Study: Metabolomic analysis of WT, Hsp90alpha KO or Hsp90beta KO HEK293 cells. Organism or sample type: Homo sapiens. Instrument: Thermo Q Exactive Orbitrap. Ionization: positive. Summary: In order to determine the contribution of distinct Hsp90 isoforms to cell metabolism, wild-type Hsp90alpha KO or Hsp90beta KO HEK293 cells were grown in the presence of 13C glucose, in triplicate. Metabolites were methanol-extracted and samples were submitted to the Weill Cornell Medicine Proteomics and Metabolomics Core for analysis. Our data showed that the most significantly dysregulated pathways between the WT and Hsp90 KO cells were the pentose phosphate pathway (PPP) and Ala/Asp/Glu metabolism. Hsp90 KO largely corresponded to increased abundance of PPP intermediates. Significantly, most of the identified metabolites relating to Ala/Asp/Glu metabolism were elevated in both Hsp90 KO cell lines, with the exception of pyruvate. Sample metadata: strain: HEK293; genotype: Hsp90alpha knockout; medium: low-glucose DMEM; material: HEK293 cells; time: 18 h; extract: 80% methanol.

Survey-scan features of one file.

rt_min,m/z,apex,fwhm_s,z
6.97,630.238,4.4e4,7,-
6.97,132.077,4.2e4,11,-
6.97,340.117,3.9e4,8,-
6.99,184.097,3.9e5,16,-
6.99,258.073,3.4e5,16,1
6.99,461.197,1.2e5,10,-
6.99,265.085,1.1e5,17,-
6.99,274.104,7.6e4,14,-
6.99,483.179,5.9e4,11,-
6.99,188.128,5.9e4,42,-
6.99,207.078,4.2e4,7,-
6.99,300.058,4.1e4,18,-
6.99,636.255,3.9e4,5,-
6.99,337.113,3.4e4,8,-
7.01,373.181,3.0e5,17,1
7.01,307.043,2.1e5,22,-
7.01,296.086,1.9e5,21,-
7.01,395.163,1.2e5,18,-
7.01,351.212,9.9e4,11,-
7.01,221.115,7.8e4,16,-
7.01,221.092,6.5e4,16,-
7.01,652.232,5.3e4,5,-
7.01,297.105,4.2e4,11,-
7.01,417.157,4.1e4,18,-
7.01,140.107,4.0e4,40,-
7.01,98.023,3.7e4,12,-
7.03,258.064,4.9e4,8,-
7.05,248.149,2.9e5,14,-
7.05,305.124,1.2e5,12,-
7.05,349.058,9.7e4,5,-
7.05,454.185,9.5e4,12,-
7.05,87.986,8.2e4,10,-
7.05,558.200,8.0e4,12,-
7.05,564.217,7.5e4,11,-
7.05,83.034,6.2e4,8,-
7.05,142.134,5.9e4,57,-
7.05,289.069,2.9e4,34,-
7.07,432.237,3.2e5,12,1
7.07,411.141,2.3e5,21,1
7.07,213.098,1.3e5,56,-
7.07,714.273,9.8e4,11,-
7.07,174.124,5.2e4,10,-
7.07,82.065,2.9e4,19,-
7.07,375.179,2.8e4,12,-
7.09,361.164,2.7e5,15,1
7.09,301.143,1.1e5,12,-
7.09,131.109,1.0e5,10,-
7.09,322.040,8.3e4,24,-
7.09,180.077,7.3e4,7,-
7.09,177.069,6.3e4,13,-
7.09,321.656,4.9e4,7,-
7.09,309.051,4.9e4,20,-
7.09,212.090,2.9e4,19,-
7.09,396.165,2.8e4,17,-
7.11,416.260,3.4e5,12,1
7.11,132.110,3.1e5,17,-
7.11,255.118,2.9e5,41,1
7.11,132.113,1.8e5,16,-
7.11,345.186,1.7e5,14,1
7.11,227.918,1.2e5,11,-
7.11,326.192,1.2e5,16,-
7.11,252.101,1.0e5,39,-
7.11,476.201,8.8e4,15,-
7.11,86.099,8.1e4,14,-
7.11,358.701,5.4e4,8,-
7.11,155.081,5.1e4,13,-
7.11,250.155,5.0e4,8,-
7.11,315.166,3.8e4,5,-
7.11,166.090,2.9e4,5,-
7.13,364.151,3.1e5,17,1
7.13,132.114,1.5e5,14,-
7.13,438.241,1.2e5,16,-
7.13,132.084,1.2e5,12,-
7.13,258.108,8.9e4,8,-
7.13,383.145,8.8e4,15,-
7.13,158.081,7.8e4,16,-
7.13,460.224,6.8e4,15,-
7.13,230.069,6.7e4,15,-
7.13,301.107,6.7e4,9,-
7.13,169.133,4.9e4,8,-
7.13,348.174,4.7e4,17,-
7.13,188.175,4.4e4,65,-
7.13,366.690,4.0e4,10,-
7.13,132.311,3.7e4,16,-
7.13,177.504,3.0e4,11,-
7.15,329.142,9.2e4,18,-
7.15,454.219,7.7e4,16,-
7.15,138.066,7.2e4,25,-
7.15,142.061,6.5e4,12,-
7.15,364.115,5.6e4,7,-
7.15,131.895,4.6e4,17,-
7.15,389.123,3.5e4,6,-
7.15,154.085,3.2e4,21,-
7.15,548.240,3.0e4,16,-
7.17,84.081,1.7e5,43,-
7.17,342.133,1.3e5,10,-
7.17,714.320,9.4e4,12,-
7.17,180.044,5.9e4,36,-
7.17,280.090,4.0e4,12,-
7.17,395.139,3.4e4,10,-
